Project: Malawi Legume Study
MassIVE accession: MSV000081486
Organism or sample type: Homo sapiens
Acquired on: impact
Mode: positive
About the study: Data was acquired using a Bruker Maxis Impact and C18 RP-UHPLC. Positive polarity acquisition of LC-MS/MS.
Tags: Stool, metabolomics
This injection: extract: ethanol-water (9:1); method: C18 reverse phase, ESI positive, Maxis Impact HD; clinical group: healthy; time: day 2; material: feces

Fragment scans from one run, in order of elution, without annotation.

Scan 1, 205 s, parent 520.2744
mass=520.275, height=1000
mass=454.024, height=148
mass=180.104, height=135
mass=311.206, height=135
mass=343.075, height=135
mass=96.083, height=131
mass=442.997, height=128
mass=154.085, height=125
mass=361.183, height=121
mass=259.947, height=118

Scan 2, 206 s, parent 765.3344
mass=519.196, height=1000
mass=765.334, height=481
mass=520.197, height=241
mass=763.310, height=211
mass=343.163, height=175
mass=641.268, height=51
mass=345.181, height=49
mass=501.188, height=48
mass=643.272, height=42
mass=344.175, height=40

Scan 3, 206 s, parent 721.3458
mass=343.166, height=1000
mass=721.347, height=413
mass=475.217, height=224
mass=494.027, height=103
mass=719.345, height=98
mass=589.289, height=96
mass=231.104, height=93
mass=344.162, height=93
mass=575.237, height=93
mass=466.256, height=91

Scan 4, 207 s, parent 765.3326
mass=519.196, height=1000
mass=765.332, height=627
mass=343.165, height=352
mass=520.201, height=347
mass=763.324, height=154
mass=521.203, height=143
mass=640.247, height=97
mass=519.127, height=76
mass=344.173, height=71
mass=643.283, height=63

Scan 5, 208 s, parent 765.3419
mass=519.197, height=1000
mass=343.166, height=516
mass=765.334, height=409
mass=763.319, height=231
mass=520.208, height=204
mass=501.182, height=73
mass=164.065, height=64
mass=591.312, height=62
mass=521.192, height=58
mass=343.122, height=52

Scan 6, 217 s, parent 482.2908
mass=464.283, height=1000
mass=465.290, height=323
mass=208.064, height=167
mass=339.270, height=128
mass=180.102, height=126
mass=299.142, height=115
mass=462.270, height=100
mass=385.295, height=98
mass=301.141, height=94
mass=126.023, height=92

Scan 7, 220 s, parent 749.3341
mass=749.339, height=1000
mass=747.326, height=395
mass=462.202, height=386
mass=587.284, height=269
mass=624.261, height=188
mass=463.205, height=182
mass=464.212, height=173
mass=585.273, height=164
mass=241.134, height=133
mass=345.187, height=133

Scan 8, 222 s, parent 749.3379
mass=749.345, height=1000
mass=747.328, height=446
mass=587.285, height=360
mass=463.210, height=336
mass=462.202, height=303
mass=624.250, height=260
mass=585.265, height=215
mass=331.167, height=205
mass=299.143, height=198
mass=344.170, height=189

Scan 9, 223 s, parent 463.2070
mass=299.141, height=1000
mass=126.019, height=239
mass=300.144, height=186
mass=271.154, height=146
mass=297.123, height=138
mass=197.125, height=136
mass=271.913, height=130
mass=145.112, height=122
mass=254.117, height=112
mass=196.109, height=104

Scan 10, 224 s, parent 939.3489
mass=299.138, height=1000
mass=241.128, height=283
mass=461.196, height=249
mass=475.175, height=246
mass=778.294, height=240
mass=300.139, height=196
mass=939.339, height=178
mass=601.284, height=125
mass=303.141, height=118
mass=722.344, height=118

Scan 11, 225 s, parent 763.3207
mass=763.321, height=1000
mass=638.234, height=662
mass=761.302, height=643
mass=462.199, height=478
mass=640.249, height=411
mass=344.177, height=391
mass=639.240, height=341
mass=463.211, height=310
mass=299.140, height=226
mass=587.292, height=209

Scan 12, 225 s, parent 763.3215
mass=763.318, height=1000
mass=299.142, height=388
mass=462.204, height=369
mass=761.293, height=310
mass=638.232, height=291
mass=331.161, height=225
mass=463.213, height=194
mass=640.254, height=177
mass=639.251, height=167
mass=345.170, height=125

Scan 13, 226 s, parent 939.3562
mass=299.140, height=1000
mass=475.172, height=448
mass=300.143, height=397
mass=461.198, height=388
mass=303.137, height=267
mass=462.204, height=262
mass=777.295, height=240
mass=285.120, height=151
mass=763.310, height=132
mass=242.139, height=128

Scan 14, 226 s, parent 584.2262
mass=343.167, height=1000
mass=211.121, height=101
mass=504.267, height=99
mass=464.216, height=93
mass=486.252, height=73
mass=188.088, height=63
mass=530.493, height=60
mass=180.104, height=56
mass=136.078, height=54
mass=344.167, height=52

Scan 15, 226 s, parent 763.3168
mass=763.314, height=1000
mass=462.205, height=687
mass=463.211, height=432
mass=761.315, height=390
mass=344.177, height=369
mass=639.238, height=357
mass=638.246, height=339
mass=640.246, height=325
mass=464.215, height=292
mass=390.182, height=267

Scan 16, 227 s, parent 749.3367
mass=749.340, height=1000
mass=463.213, height=770
mass=462.205, height=440
mass=587.288, height=353
mass=360.208, height=326
mass=625.254, height=320
mass=624.254, height=279
mass=464.216, height=263
mass=404.194, height=258
mass=344.179, height=213

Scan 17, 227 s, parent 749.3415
mass=749.334, height=1000
mass=463.206, height=578
mass=747.330, height=444
mass=587.288, height=387
mass=462.207, height=343
mass=625.260, height=272
mass=360.212, height=221
mass=344.177, height=186
mass=626.274, height=173
mass=464.209, height=151

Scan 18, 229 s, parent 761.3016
mass=462.203, height=1000
mass=344.175, height=802
mass=463.214, height=621
mass=761.296, height=583
mass=585.276, height=454
mass=390.188, height=447
mass=299.139, height=444
mass=639.246, height=382
mass=638.239, height=317
mass=461.196, height=293

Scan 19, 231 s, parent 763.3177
mass=763.320, height=1000
mass=761.304, height=839
mass=462.202, height=559
mass=463.209, height=490
mass=344.175, height=400
mass=299.137, height=389
mass=464.215, height=380
mass=639.240, height=378
mass=638.232, height=340
mass=390.174, height=322

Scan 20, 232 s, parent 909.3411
mass=299.142, height=1000
mass=300.146, height=445
mass=475.167, height=329
mass=601.266, height=252
mass=476.181, height=198
mass=777.303, height=195
mass=285.125, height=154
mass=602.271, height=138
mass=271.147, height=126
mass=303.134, height=98

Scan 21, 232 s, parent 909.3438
mass=299.140, height=1000
mass=475.173, height=317
mass=300.143, height=192
mass=777.301, height=157
mass=476.180, height=105
mass=778.302, height=84
mass=601.267, height=80
mass=303.141, height=74
mass=301.156, height=60
mass=285.136, height=42

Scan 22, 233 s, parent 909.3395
mass=299.140, height=1000
mass=300.145, height=331
mass=475.176, height=292
mass=777.302, height=227
mass=476.168, height=158
mass=303.139, height=157
mass=601.267, height=141
mass=602.266, height=89
mass=297.118, height=86
mass=475.139, height=84

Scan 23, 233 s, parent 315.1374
mass=315.134, height=1000
mass=299.144, height=661
mass=149.057, height=352
mass=287.136, height=155
mass=255.156, height=146
mass=269.128, height=142
mass=109.065, height=118
mass=217.075, height=109
mass=216.017, height=106
mass=136.074, height=97

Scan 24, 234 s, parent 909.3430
mass=299.140, height=1000
mass=601.272, height=280
mass=300.142, height=184
mass=475.176, height=127
mass=583.259, height=99
mass=431.185, height=80
mass=303.132, height=71
mass=271.145, height=64
mass=777.307, height=62
mass=432.171, height=51

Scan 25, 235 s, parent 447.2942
mass=447.298, height=1000
mass=299.140, height=80
mass=337.088, height=76
mass=436.075, height=74
mass=254.110, height=68
mass=112.887, height=66
mass=410.034, height=66
mass=153.022, height=61
mass=315.129, height=58
mass=294.147, height=57

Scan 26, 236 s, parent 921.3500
mass=921.347, height=1000
mass=583.258, height=783
mass=584.263, height=641
mass=297.126, height=579
mass=759.288, height=494
mass=299.138, height=491
mass=585.274, height=194
mass=464.223, height=192
mass=760.284, height=162
mass=298.126, height=160

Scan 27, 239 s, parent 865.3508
mass=299.141, height=1000
mass=601.262, height=266
mass=303.139, height=201
mass=602.270, height=167
mass=300.145, height=139
mass=431.183, height=139
mass=355.104, height=125
mass=301.156, height=97
mass=736.191, height=95
mass=148.146, height=93

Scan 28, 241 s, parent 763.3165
mass=299.139, height=1000
mass=300.143, height=290
mass=461.193, height=209
mass=462.203, height=195
mass=601.262, height=190
mass=763.313, height=176
mass=303.138, height=136
mass=344.177, height=109
mass=761.307, height=105
mass=639.239, height=102

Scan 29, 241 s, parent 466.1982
mass=466.200, height=1000
mass=406.175, height=129
mass=389.145, height=100
mass=225.105, height=95
mass=344.132, height=91
mass=253.194, height=89
mass=299.145, height=85
mass=285.128, height=80
mass=271.109, height=76
mass=344.173, height=75

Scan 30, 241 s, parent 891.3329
mass=583.255, height=1000
mass=297.125, height=409
mass=891.334, height=409
mass=584.259, height=330
mass=299.137, height=144
mass=759.291, height=135
mass=715.295, height=95
mass=298.124, height=94
mass=760.291, height=93
mass=585.274, height=63

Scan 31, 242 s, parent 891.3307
mass=583.255, height=1000
mass=891.326, height=595
mass=297.126, height=328
mass=584.264, height=267
mass=299.139, height=175
mass=585.264, height=113
mass=298.132, height=91
mass=759.283, height=87
mass=583.186, height=71
mass=760.293, height=68

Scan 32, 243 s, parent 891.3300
mass=583.257, height=1000
mass=299.137, height=901
mass=891.332, height=832
mass=297.125, height=585
mass=584.259, height=434
mass=760.289, height=270
mass=298.130, height=174
mass=475.167, height=171
mass=631.253, height=171
mass=146.120, height=168

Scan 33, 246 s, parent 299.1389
mass=299.136, height=1000
mass=240.124, height=156
mass=211.084, height=151
mass=224.107, height=136
mass=239.117, height=136
mass=226.104, height=108
mass=197.105, height=103
mass=211.122, height=103
mass=198.084, height=93
mass=199.117, height=91

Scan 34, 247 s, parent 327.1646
mass=327.167, height=1000
mass=239.148, height=609
mass=248.152, height=349
mass=309.155, height=294
mass=318.156, height=271
mass=318.658, height=249
mass=230.143, height=227
mass=208.994, height=216
mass=291.140, height=197
mass=257.161, height=180

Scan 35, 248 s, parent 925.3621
mass=299.140, height=1000
mass=475.171, height=975
mass=923.351, height=473
mass=761.303, height=351
mass=461.194, height=316
mass=476.175, height=239
mass=300.144, height=208
mass=241.134, height=171
mass=762.305, height=159
mass=462.195, height=107

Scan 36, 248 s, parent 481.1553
mass=299.141, height=1000
mass=361.113, height=397
mass=355.097, height=382
mass=343.097, height=373
mass=409.132, height=342
mass=300.143, height=286
mass=401.137, height=205
mass=393.140, height=199
mass=145.052, height=196
mass=321.097, height=186

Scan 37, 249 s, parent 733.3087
mass=299.139, height=1000
mass=601.271, height=176
mass=300.142, height=171
mass=303.140, height=120
mass=602.273, height=104
mass=431.180, height=84
mass=304.134, height=55

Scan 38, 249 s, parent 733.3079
mass=299.140, height=1000
mass=601.263, height=189
mass=300.142, height=153
mass=271.143, height=141
mass=285.127, height=105
mass=239.120, height=100
mass=602.271, height=100
mass=303.135, height=84
mass=431.182, height=76
mass=715.697, height=47

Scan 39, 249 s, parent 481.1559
mass=299.136, height=1000
mass=355.095, height=760
mass=343.097, height=373
mass=393.137, height=354
mass=301.093, height=256
mass=300.143, height=191
mass=299.102, height=169
mass=464.270, height=169
mass=273.129, height=142
mass=337.093, height=139

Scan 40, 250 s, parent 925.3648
mass=299.139, height=1000
mass=475.171, height=484
mass=300.143, height=195
mass=461.192, height=194
mass=923.357, height=146
mass=476.177, height=130
mass=761.304, height=93
mass=241.134, height=78
mass=762.308, height=57
mass=462.194, height=46

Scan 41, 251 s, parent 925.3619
mass=299.140, height=1000
mass=475.172, height=438
mass=300.142, height=203
mass=461.193, height=173
mass=923.355, height=160
mass=476.174, height=143
mass=761.301, height=91
mass=762.305, height=53
mass=462.198, height=45

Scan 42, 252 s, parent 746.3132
mass=583.257, height=1000
mass=297.125, height=507
mass=584.263, height=337
mass=746.312, height=319
mass=298.127, height=111
mass=299.137, height=74
mass=585.262, height=64
mass=523.231, height=59

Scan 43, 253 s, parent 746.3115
mass=583.257, height=1000
mass=297.125, height=512
mass=584.256, height=308
mass=746.312, height=236
mass=299.139, height=187
mass=298.126, height=105
mass=585.264, height=91
mass=269.128, height=57

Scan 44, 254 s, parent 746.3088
mass=583.258, height=1000
mass=297.124, height=623
mass=299.141, height=396
mass=584.265, height=367
mass=746.320, height=354
mass=464.212, height=147
mass=587.301, height=111
mass=465.223, height=100
mass=301.152, height=92
mass=279.115, height=90

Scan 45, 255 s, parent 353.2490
mass=353.247, height=1000
mass=131.083, height=238
mass=143.085, height=228
mass=121.100, height=205
mass=335.237, height=201
mass=253.157, height=171
mass=317.231, height=168
mass=166.086, height=154
mass=297.184, height=148
mass=227.144, height=144

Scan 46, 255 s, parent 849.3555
mass=299.140, height=1000
mass=717.315, height=211
mass=585.269, height=168
mass=300.143, height=145
mass=431.182, height=124
mass=586.277, height=85
mass=718.313, height=73
mass=849.346, height=54
mass=432.188, height=44
mass=301.144, height=43

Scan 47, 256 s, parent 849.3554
mass=299.141, height=1000
mass=585.273, height=295
mass=717.312, height=226
mass=431.184, height=201
mass=300.143, height=166
mass=849.348, height=91
mass=718.311, height=86
mass=586.272, height=81
mass=432.182, height=52
mass=583.257, height=43

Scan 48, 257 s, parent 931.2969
mass=641.233, height=1000
mass=755.264, height=568
mass=355.097, height=535
mass=299.139, height=439
mass=583.255, height=400
mass=642.241, height=398
mass=337.088, height=350
mass=475.170, height=297
mass=356.098, height=271
mass=623.213, height=192

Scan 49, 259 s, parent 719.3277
mass=299.141, height=1000
mass=301.159, height=325
mass=587.285, height=227
mass=180.103, height=174
mass=297.122, height=160
mass=719.325, height=144
mass=300.145, height=140
mass=588.289, height=124
mass=464.220, height=89
mass=716.310, height=86

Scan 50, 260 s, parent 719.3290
mass=299.138, height=1000
mass=587.290, height=449
mass=301.154, height=350
mass=464.216, height=229
mass=588.291, height=216
mass=584.261, height=189
mass=300.146, height=175
mass=297.126, height=134
mass=298.125, height=111
mass=180.102, height=104

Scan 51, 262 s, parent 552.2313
mass=529.217, height=1000
mass=511.203, height=390
mass=413.237, height=345
mass=530.214, height=268
mass=493.195, height=238
mass=431.249, height=201
mass=395.229, height=138
mass=396.230, height=75
mass=414.241, height=74
mass=494.198, height=62

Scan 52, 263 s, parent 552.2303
mass=529.216, height=1000
mass=413.237, height=538
mass=511.205, height=418
mass=530.217, height=325
mass=431.247, height=297
mass=395.228, height=268
mass=414.242, height=226
mass=493.194, height=212
mass=531.219, height=129
mass=494.196, height=109

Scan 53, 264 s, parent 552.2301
mass=529.215, height=1000
mass=413.238, height=531
mass=511.202, height=353
mass=431.248, height=283
mass=530.220, height=249
mass=493.196, height=239
mass=414.241, height=185
mass=395.227, height=177
mass=449.258, height=117
mass=512.210, height=100

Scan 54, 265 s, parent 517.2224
mass=142.939, height=1000
mass=517.223, height=336
mass=162.115, height=156
mass=160.951, height=81
mass=420.267, height=64
mass=357.281, height=55
mass=457.231, height=51
mass=513.659, height=48
mass=267.115, height=47
mass=355.167, height=45

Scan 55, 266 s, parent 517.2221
mass=142.939, height=1000
mass=517.224, height=274
mass=357.285, height=96
mass=421.218, height=68
mass=129.100, height=56
mass=160.949, height=56
mass=479.229, height=56
mass=338.184, height=54
mass=365.155, height=51
mass=144.933, height=48

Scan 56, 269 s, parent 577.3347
mass=577.335, height=1000
mass=164.919, height=143
mass=431.284, height=131
mass=379.152, height=72
mass=411.195, height=72
mass=140.071, height=71
mass=349.273, height=71
mass=400.063, height=71
mass=300.144, height=62
mass=492.600, height=62

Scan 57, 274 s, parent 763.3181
mass=299.140, height=1000
mass=475.172, height=799
mass=297.124, height=348
mass=763.316, height=294
mass=476.175, height=248
mass=464.218, height=233
mass=760.288, height=209
mass=180.103, height=201
mass=301.154, height=201
mass=300.143, height=189

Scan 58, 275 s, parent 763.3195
mass=299.140, height=1000
mass=475.173, height=540
mass=297.125, height=288
mass=464.218, height=262
mass=763.322, height=197
mass=180.102, height=184
mass=583.264, height=152
mass=476.174, height=150
mass=760.288, height=141
mass=301.154, height=130

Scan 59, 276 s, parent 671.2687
mass=385.143, height=1000
mass=313.154, height=677
mass=653.266, height=392
mass=297.126, height=305
mass=253.134, height=235
mass=299.143, height=166
mass=368.136, height=150
mass=314.157, height=148
mass=225.101, height=144
mass=323.144, height=144

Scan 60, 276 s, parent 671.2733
mass=313.156, height=1000
mass=385.141, height=651
mass=653.258, height=278
mass=386.141, height=234
mass=297.120, height=228
mass=654.261, height=163
mass=253.135, height=159
mass=583.253, height=147
mass=367.127, height=129
mass=339.137, height=109
